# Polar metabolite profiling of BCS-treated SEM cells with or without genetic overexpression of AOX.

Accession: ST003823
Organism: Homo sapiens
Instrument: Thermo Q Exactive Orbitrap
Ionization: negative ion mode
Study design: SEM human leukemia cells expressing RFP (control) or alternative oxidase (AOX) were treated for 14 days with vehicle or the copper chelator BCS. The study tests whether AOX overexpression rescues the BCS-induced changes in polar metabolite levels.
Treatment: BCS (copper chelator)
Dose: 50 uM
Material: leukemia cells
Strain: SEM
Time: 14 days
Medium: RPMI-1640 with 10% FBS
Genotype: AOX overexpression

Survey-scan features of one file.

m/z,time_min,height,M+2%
99.009,6.06,3.4e6,-
190.036,6.06,2.3e6,-
85.029,6.06,1.6e6,-
537.009,6.08,1.7e6,8
173.009,6.09,6.7e6,-
347.026,6.09,1.5e6,-
145.014,6.09,1.4e6,-
142.999,6.11,4.1e6,-
555.021,6.11,3.4e6,-
112.988,6.11,2.5e6,-
233.030,6.16,4.1e6,-
245.015,6.16,2.7e6,-
89.024,6.24,8.8e6,-
363.996,6.34,4.4e6,-
362.993,6.39,2.9e7,-
275.013,6.39,2.6e7,-
335.017,6.39,2.0e7,8
99.009,6.39,1.8e6,-
726.996,6.41,6.2e6,-
99.009,6.56,1.4e6,-
553.003,6.56,1.3e6,-
168.012,6.74,2.4e6,-
394.966,6.76,7.5e7,11
306.985,6.76,7.4e6,8
257.981,6.76,7.3e6,16
99.009,6.84,1.3e6,-
394.965,6.97,7.0e7,9
257.981,6.97,7.0e6,15
306.985,6.97,6.5e6,8
790.942,6.97,3.0e6,-
142.999,7.02,1.7e6,-
320.062,7.02,1.2e6,-
128.035,7.07,2.4e7,1
146.046,7.07,2.3e6,-
123.999,7.07,1.3e6,-
364.991,7.09,1.2e8,8
321.001,7.10,2.9e6,8
165.996,7.10,2.4e6,-
274.000,7.12,6.3e6,9
230.010,7.12,2.0e6,7
99.009,7.12,1.4e6,-
391.033,7.17,9.0e6,3
390.036,7.17,2.3e6,-
116.072,7.17,1.5e6,-
94.980,7.17,1.4e6,-
383.047,7.19,6.5e6,3
191.020,7.20,2.8e7,1
129.019,7.20,1.8e7,1
394.965,7.22,3.6e7,10
257.981,7.22,8.1e6,11
306.985,7.22,3.6e6,8
333.019,7.22,5.1e6,-
168.012,7.22,4.2e6,6
289.029,7.22,2.4e6,4
242.028,7.22,1.7e6,5
152.989,7.22,1.6e6,-
122.085,7.22,1.3e6,-
89.024,7.27,1.5e6,-
157.123,7.27,1.3e6,-
257.981,7.32,3.1e6,12
114.056,7.35,5.8e6,-
261.061,7.35,3.6e6,-
167.005,7.35,2.5e6,-
181.992,7.35,1.3e6,-
105.019,7.45,1.8e6,-
394.965,7.47,2.5e7,8
257.981,7.47,5.1e6,15
306.985,7.47,2.7e6,7
190.094,7.52,2.2e6,-
180.067,7.52,1.5e6,-
91.022,7.67,2.0e6,-
394.965,7.78,2.0e7,8
257.981,7.78,3.1e6,13
306.985,7.78,2.0e6,9
364.991,7.78,1.4e6,-
394.965,7.85,3.0e7,10
257.981,7.85,3.9e6,16
306.985,7.85,2.8e6,8
219.175,7.85,2.5e6,-
94.981,7.95,3.1e6,-
363.038,8.00,1.8e6,-
96.970,8.03,1.9e6,-
335.043,8.10,1.5e7,-
355.052,8.10,4.1e6,-
334.047,8.10,3.9e6,-
163.025,8.13,5.7e7,1
394.965,8.13,2.5e7,8
103.004,8.13,1.4e7,1
306.986,8.13,2.3e6,5
257.981,8.13,1.7e6,-
337.059,8.15,3.2e6,-
307.048,8.16,1.8e7,1
165.040,8.16,1.7e7,1
306.052,8.16,4.5e6,-
309.063,8.16,4.1e6,2
135.030,8.18,6.9e7,1
279.053,8.18,2.0e7,2
278.057,8.18,5.4e6,-
327.057,8.18,3.5e6,3
89.024,8.18,1.5e6,-
245.043,8.23,4.3e6,2
98.967,8.23,1.8e6,-
316.991,8.25,2.5e6,8
226.012,8.25,1.7e6,-
226.996,8.26,3.8e7,35
142.999,8.26,7.8e6,1
173.009,8.26,7.5e6,1
208.986,8.26,5.2e6,32
320.998,8.26,4.9e6,9
99.009,8.26,4.8e6,-
145.014,8.31,2.5e8,1
129.019,8.31,1.0e7,-
115.004,8.31,6.9e6,-
214.996,8.31,3.3e6,29
180.991,8.31,2.6e6,-
161.009,8.31,2.0e6,-
71.014,8.31,1.7e6,-
144.006,8.31,1.4e6,-
291.036,8.36,2.3e6,2
337.041,8.36,1.8e6,-
391.033,8.36,1.6e6,4
394.966,8.58,2.4e7,10
335.043,8.58,2.9e6,-
306.986,8.58,2.2e6,9
257.981,8.58,1.7e6,-
364.991,8.58,1.7e6,9
363.038,8.58,1.3e6,-
195.051,8.69,3.3e6,2
165.040,8.71,2.3e7,1
339.074,8.71,3.9e6,2
168.012,8.76,3.4e6,-
365.054,8.76,2.4e6,-
130.051,8.76,1.9e6,-
331.072,8.81,4.3e6,-
94.981,8.81,3.6e6,-
383.047,8.81,1.9e6,4
89.024,8.86,1.5e6,-
124.007,8.89,2.3e6,-
91.022,8.89,2.1e6,-
367.052,8.91,8.3e6,4
375.038,8.91,4.2e6,5
393.048,8.91,1.9e6,3
189.004,8.91,1.6e6,-
374.042,8.91,1.3e6,-
124.007,8.98,1.3e7,-
300.039,8.98,5.9e6,2
360.046,8.98,4.4e6,-
175.084,8.98,4.2e6,-
86.000,8.98,1.9e6,-
175.016,9.01,2.2e7,-
174.964,9.01,8.8e6,-
175.014,9.01,7.3e6,-
174.017,9.01,6.7e6,-
175.010,9.03,4.0e6,-
71.014,9.03,3.5e6,-
375.003,9.03,2.4e6,-
253.002,9.03,1.5e6,-
131.035,9.03,1.3e6,-
85.029,9.06,1.7e6,-
322.021,9.06,1.3e6,2
175.025,9.08,3.1e9,1
115.004,9.08,7.4e7,-
87.009,9.08,1.7e7,-
352.060,9.08,1.0e7,-
112.988,9.08,1.6e6,-
83.014,9.08,1.2e6,-
116.007,9.13,3.2e6,-
111.009,9.13,2.9e6,-
86.001,9.13,2.3e6,-
175.084,9.18,7.9e6,-
101.024,9.18,1.7e6,-
394.965,9.20,2.4e7,-
351.057,9.21,8.1e7,-
127.004,9.21,6.6e6,-
113.024,9.21,4.9e6,-
175.050,9.21,2.6e6,-
175.031,9.23,1.9e7,-
373.039,9.23,5.6e6,-
145.062,9.23,1.8e6,-
838.140,9.23,1.4e6,-
394.965,9.25,1.4e8,8
257.981,9.25,1.8e7,16
306.985,9.25,9.8e6,-
175.088,9.25,6.8e6,-
570.998,9.25,5.1e6,-
175.039,9.25,3.4e6,-
364.991,9.25,2.9e6,-
152.989,9.25,2.8e6,-
169.992,9.25,2.5e6,-
426.937,9.25,1.6e6,-
175.017,9.30,1.7e7,-
359.043,9.35,2.6e7,-
358.046,9.35,6.7e6,-
131.046,9.35,1.3e6,-
175.033,9.40,7.1e6,-
406.008,9.43,2.5e6,5
375.038,9.45,3.4e6,5
393.048,9.45,2.0e6,-
391.032,9.45,1.4e6,-
367.052,9.45,7.2e6,-
